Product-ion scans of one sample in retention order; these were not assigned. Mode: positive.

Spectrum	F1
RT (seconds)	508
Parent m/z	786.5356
(105.0416,15);
(122.0708,27);
(124.0616,100);
(495.2632,25);
(551.3282,34);
(552.3314,14);
(607.3915,32);
(608.3914,18);
(663.4543,25);
(664.4578,13)

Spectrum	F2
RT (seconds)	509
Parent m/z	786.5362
(105.0409,18);
(122.0701,22);
(124.0614,100);
(495.2635,23);
(496.2633,10);
(551.3273,30);
(552.3323,12);
(607.3904,32);
(608.3937,12);
(663.4528,24)

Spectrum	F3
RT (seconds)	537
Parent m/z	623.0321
(331.9440,12);
(393.9650,21);
(413.9687,12);
(455.9838,18);
(475.9872,19);
(477.9839,35);
(540.0040,100);
(541.0016,10);
(558.0153,32);
(623.0311,91)

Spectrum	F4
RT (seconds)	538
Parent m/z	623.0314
(331.9462,17);
(393.9654,18);
(413.9716,15);
(415.9668,10);
(455.9860,23);
(475.9918,18);
(477.9862,35);
(540.0040,100);
(558.0144,21);
(623.0310,72)

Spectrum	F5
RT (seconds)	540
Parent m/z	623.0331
(331.9430,14);
(393.9627,18);
(413.9731,12);
(415.9654,13);
(455.9828,21);
(475.9900,22);
(477.9853,35);
(540.0037,100);
(558.0153,27);
(623.0330,88)

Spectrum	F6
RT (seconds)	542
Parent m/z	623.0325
(393.9648,21);
(413.9691,11);
(415.9664,10);
(455.9814,18);
(475.9901,22);
(477.9852,37);
(540.0050,95);
(541.0042,12);
(558.0154,29);
(623.0323,100)

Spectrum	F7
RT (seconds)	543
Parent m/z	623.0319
(331.9447,14);
(393.9633,22);
(413.9706,13);
(415.9654,17);
(455.9822,20);
(475.9921,23);
(477.9852,41);
(540.0054,100);
(558.0135,26);
(623.0316,78)

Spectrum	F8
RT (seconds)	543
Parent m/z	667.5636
(115.0602,100);
(158.9421,17);
(226.9347,15);
(283.2520,49);
(311.2831,31);
(333.2821,16);
(351.2901,51);
(352.2741,38);
(369.3007,58);
(667.5684,56)

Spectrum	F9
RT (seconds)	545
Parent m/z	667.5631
(115.0596,100);
(116.0456,17);
(226.9369,19);
(283.2510,30);
(311.2832,23);
(333.2784,14);
(351.2914,60);
(352.2827,24);
(369.3036,45);
(667.5640,60)

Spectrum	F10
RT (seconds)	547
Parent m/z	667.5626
(115.0598,100);
(133.0725,15);
(226.9368,21);
(311.2806,30);
(333.2801,22);
(351.2897,57);
(352.2833,38);
(369.3033,50);
(370.3082,14);
(667.5641,46)

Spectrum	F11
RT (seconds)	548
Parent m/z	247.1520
(83.0295,4);
(107.0329,10);
(124.0615,100);
(125.0649,7);
(148.0644,23);
(165.0918,10)

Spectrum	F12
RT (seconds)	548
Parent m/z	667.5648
(115.0595,100);
(116.0434,22);
(159.0534,14);
(226.9373,12);
(311.2855,16);
(349.2767,14);
(351.2929,44);
(352.2801,30);
(369.3041,27);
(667.5627,34)

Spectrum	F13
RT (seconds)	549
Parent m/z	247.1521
(107.0325,6);
(124.0612,100);
(125.0646,6);
(148.0643,20);
(165.0916,11)

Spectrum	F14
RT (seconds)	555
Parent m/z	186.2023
(74.0641,12);
(142.1367,10);
(148.0633,5);
(186.2024,100)

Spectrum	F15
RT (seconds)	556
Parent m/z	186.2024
(74.0638,13);
(186.2015,100)

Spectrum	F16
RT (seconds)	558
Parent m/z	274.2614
(88.0457,8);
(106.0575,11);
(212.2188,5);
(230.1213,5);
(254.2348,10);
(256.2494,30);
(272.2404,7);
(274.2604,100)

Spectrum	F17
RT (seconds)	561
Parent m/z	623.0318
(331.9442,17);
(393.9641,24);
(413.9734,13);
(415.9655,15);
(455.9823,19);
(475.9901,23);
(477.9854,44);
(540.0040,100);
(558.0142,31);
(623.0318,85)

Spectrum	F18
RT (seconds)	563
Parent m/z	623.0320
(331.9446,14);
(393.9626,22);
(413.9700,15);
(415.9663,14);
(455.9836,23);
(475.9906,22);
(477.9860,41);
(540.0043,100);
(558.0145,36);
(623.0319,87)

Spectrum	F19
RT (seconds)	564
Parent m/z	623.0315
(331.9448,11);
(393.9641,21);
(413.9708,13);
(415.9655,13);
(455.9826,18);
(475.9887,21);
(477.9862,35);
(540.0036,100);
(558.0151,32);
(623.0309,98)

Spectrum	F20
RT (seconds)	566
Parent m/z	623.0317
(331.9439,11);
(393.9633,22);
(413.9701,13);
(415.9663,15);
(455.9823,20);
(475.9896,20);
(477.9852,39);
(540.0044,100);
(558.0142,32);
(623.0320,91)

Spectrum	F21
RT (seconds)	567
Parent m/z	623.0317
(331.9438,12);
(393.9632,23);
(413.9714,14);
(415.9667,14);
(455.9835,20);
(475.9910,22);
(477.9852,39);
(540.0038,100);
(558.0149,34);
(623.0314,93)

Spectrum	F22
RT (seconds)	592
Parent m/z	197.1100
(70.0310,39);
(72.0476,22);
(98.0306,67);
(100.0469,16);
(124.0861,35);
(141.1129,10);
(153.0439,17);
(154.0514,100);
(169.1124,32);
(197.1106,31)

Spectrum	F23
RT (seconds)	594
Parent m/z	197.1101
(70.0315,44);
(72.0473,21);
(98.0312,59);
(124.0869,34);
(141.1146,19);
(153.0430,16);
(154.0513,100);
(169.1119,24);
(176.9646,8);
(197.1092,31)

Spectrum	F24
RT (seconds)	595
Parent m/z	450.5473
(82.9494,11);
(112.9636,11);
(120.0558,13);
(130.9763,57);
(148.9907,43);
(167.0019,19);
(187.0088,90);
(188.0089,15);
(205.0219,100);
(223.0331,71)

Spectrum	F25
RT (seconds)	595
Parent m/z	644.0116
(211.1281,5);
(380.8794,4);
(622.0245,11);
(623.0430,5);
(644.0098,100)

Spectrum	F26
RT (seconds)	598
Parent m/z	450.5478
(130.9768,79);
(148.9898,56);
(167.0031,36);
(184.9706,13);
(185.0121,12);
(187.0088,100);
(202.9829,12);
(205.0203,80);
(223.0339,58);
(224.0354,15)

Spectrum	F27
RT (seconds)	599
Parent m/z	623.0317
(331.9442,10);
(393.9639,20);
(413.9708,13);
(415.9667,12);
(455.9825,18);
(475.9888,19);
(477.9859,35);
(540.0042,95);
(558.0147,26);
(623.0317,100)

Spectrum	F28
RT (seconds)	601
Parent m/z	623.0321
(331.9457,11);
(393.9643,18);
(413.9695,14);
(415.9664,11);
(455.9829,17);
(475.9898,20);
(477.9854,35);
(540.0035,88);
(558.0143,28);
(623.0310,100)

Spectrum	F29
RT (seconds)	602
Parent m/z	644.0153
(197.1099,4);
(622.0377,10);
(644.0154,100)

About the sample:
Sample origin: Roseomonas sp.
Acquired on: impact HD
Sample: medium: TSB; extract: SPE HLB, 100% MeOH elution; setting: human skin isolate; material: culture extract of skin isolate
Data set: Human Skin Microbiome Isolates
